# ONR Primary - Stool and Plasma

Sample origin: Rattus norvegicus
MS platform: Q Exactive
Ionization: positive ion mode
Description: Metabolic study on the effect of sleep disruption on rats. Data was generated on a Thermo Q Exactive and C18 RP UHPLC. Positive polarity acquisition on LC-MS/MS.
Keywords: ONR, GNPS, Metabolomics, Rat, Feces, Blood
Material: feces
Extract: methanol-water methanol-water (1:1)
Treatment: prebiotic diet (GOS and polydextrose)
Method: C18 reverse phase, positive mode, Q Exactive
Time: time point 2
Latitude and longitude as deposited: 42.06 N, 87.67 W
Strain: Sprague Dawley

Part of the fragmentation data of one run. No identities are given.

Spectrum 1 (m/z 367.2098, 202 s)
```text
52.896:58
73.953:59
84.082:97
95.086:84
109.101:87
119.086:84
121.065:73
132.025:71
133.101:106
224.027:65
229.056:69
248.115:73
250.170:70
278.014:90
285.184:85
322.214:93
349.202:85
367.208:999
```

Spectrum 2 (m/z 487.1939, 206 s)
```text
72.081:50
86.097:61
99.081:53
129.102:104
201.123:119
205.072:59
383.138:67
412.147:129
487.193:999
```

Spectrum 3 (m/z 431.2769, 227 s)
```text
81.071:82
86.097:60
93.070:76
95.086:59
105.070:73
107.086:98
109.102:134
119.085:71
121.102:78
133.101:87
144.026:70
145.101:74
147.117:88
159.118:68
216.115:66
223.149:64
289.773:61
377.285:77
395.296:91
413.265:190
413.310:123
431.274:999
```

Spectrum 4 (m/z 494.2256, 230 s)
```text
56.952:40
147.066:69
172.957:56
202.084:999
325.152:80
343.250:56
494.224:608
```

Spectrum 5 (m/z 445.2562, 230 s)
```text
78.016:45
81.071:65
83.086:47
95.086:76
105.071:53
107.086:45
120.982:46
121.102:88
136.063:47
145.102:53
159.117:59
160.097:102
168.102:86
169.101:71
173.080:55
209.133:49
261.101:55
276.883:53
427.232:72
427.284:96
439.229:51
445.254:999
```

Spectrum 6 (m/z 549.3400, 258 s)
```text
299.175:425
300.183:999
301.186:80
424.257:89
425.265:108
549.341:358
```

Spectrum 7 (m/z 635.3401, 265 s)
```text
55.072:45
140.068:131
148.074:152
202.084:339
204.063:84
206.079:175
261.111:56
315.167:76
327.168:122
331.163:999
332.166:110
579.197:68
619.713:74
```

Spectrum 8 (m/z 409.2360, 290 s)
```text
61.019:44
72.976:56
81.071:116
90.037:62
95.086:77
107.049:87
107.086:142
109.102:73
121.957:54
130.841:62
149.132:72
159.117:117
236.838:68
409.233:999
```

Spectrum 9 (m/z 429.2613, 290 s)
```text
69.071:53
81.070:85
83.086:43
93.070:48
95.086:87
107.086:46
109.102:76
119.086:52
119.141:52
121.101:101
149.133:51
157.100:52
185.132:61
211.150:64
289.215:51
406.668:50
411.291:64
429.259:999
```

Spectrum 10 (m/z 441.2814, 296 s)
```text
81.071:25
93.070:25
95.086:41
105.070:31
107.086:38
109.102:43
119.085:37
121.102:25
129.091:34
133.101:23
135.117:27
145.102:45
147.116:27
159.117:50
161.132:43
173.133:38
175.149:32
189.163:29
199.149:30
253.195:30
423.329:24
441.282:999
```

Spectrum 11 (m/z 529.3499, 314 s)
```text
66.097:53
66.951:50
140.068:58
345.240:76
511.341:140
529.354:999
```

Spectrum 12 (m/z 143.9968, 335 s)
```text
56.966:103
60.958:33
62.930:87
70.013:77
79.018:641
84.960:942
88.024:694
97.008:106
97.029:41
102.971:199
116.002:27
116.972:29
117.070:37
120.024:49
120.965:41
120.981:131
121.966:480
122.019:999
125.986:32
128.062:58
129.070:38
134.013:63
```

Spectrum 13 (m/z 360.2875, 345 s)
```text
81.070:504
82.074:372
95.086:491
96.089:389
107.086:391
108.089:307
109.101:534
110.105:449
121.101:334
122.105:294
135.117:370
136.120:467
148.120:340
150.136:392
162.136:333
216.183:344
217.186:325
222.157:272
248.172:282
249.175:338
263.191:313
360.288:999
```

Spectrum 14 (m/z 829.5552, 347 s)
```text
260.193:20
266.029:20
415.170:26
435.249:92
436.252:105
437.263:999
438.267:160
562.695:23
690.402:21
```

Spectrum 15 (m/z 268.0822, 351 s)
```text
105.049:33
124.944:41
200.020:101
212.020:76
221.087:111
224.125:48
235.103:60
240.050:39
268.082:999
```

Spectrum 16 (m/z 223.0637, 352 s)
```text
50.015:302
51.080:338
93.070:421
199.995:480
223.063:999
```

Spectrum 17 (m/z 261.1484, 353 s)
```text
99.044:355
101.060:171
119.085:215
121.065:79
133.101:308
135.080:219
147.080:693
159.081:176
161.096:144
163.075:98
173.096:145
173.133:83
183.116:127
187.112:141
197.133:114
199.111:281
201.127:256
215.143:553
215.179:72
225.127:230
243.138:999
261.151:668
```

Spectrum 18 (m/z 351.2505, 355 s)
```text
91.902:67
303.731:70
305.348:57
333.172:119
351.250:999
```

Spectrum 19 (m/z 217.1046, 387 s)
```text
121.100:70
133.101:91
135.117:61
147.117:99
157.025:81
217.104:999
```

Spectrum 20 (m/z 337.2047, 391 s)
```text
56.966:29
64.925:28
76.083:26
194.893:33
194.911:33
243.090:167
245.229:29
261.101:103
319.194:433
320.197:50
337.204:999
```

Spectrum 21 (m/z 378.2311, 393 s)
```text
60.992:35
243.090:160
261.100:86
266.107:47
319.194:291
337.205:999
338.207:75
355.216:647
356.218:97
```

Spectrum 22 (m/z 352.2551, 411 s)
```text
135.116:126
143.055:113
352.251:999
```

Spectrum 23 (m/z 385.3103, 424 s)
```text
81.071:338
93.070:139
95.086:338
105.070:137
107.086:225
109.101:329
119.086:150
121.102:290
133.101:224
135.117:416
147.117:221
149.133:252
161.133:339
173.132:161
175.149:210
187.148:132
189.163:158
201.164:155
203.179:136
215.180:260
321.257:155
385.307:999
```

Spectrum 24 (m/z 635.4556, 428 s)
```text
337.204:398
337.244:27
338.209:37
355.215:999
356.218:88
373.226:203
378.230:29
635.456:107
```

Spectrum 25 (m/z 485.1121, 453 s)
```text
197.957:67
249.275:63
485.112:999
```

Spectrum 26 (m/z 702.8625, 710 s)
```text
90.977:377
103.982:58
158.964:430
226.951:999
362.925:166
```

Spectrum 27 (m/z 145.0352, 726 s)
```text
56.966:24
62.930:76
84.960:368
97.008:78
102.971:94
103.956:41
120.981:51
121.966:414
122.019:999
134.013:22
140.030:22
145.035:37
```

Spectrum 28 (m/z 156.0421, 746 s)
```text
72.938:742
73.938:35
74.097:114
90.948:306
108.959:79
113.964:999
114.966:59
115.965:94
130.063:122
131.974:639
132.958:26
132.975:59
133.974:35
156.042:901
```
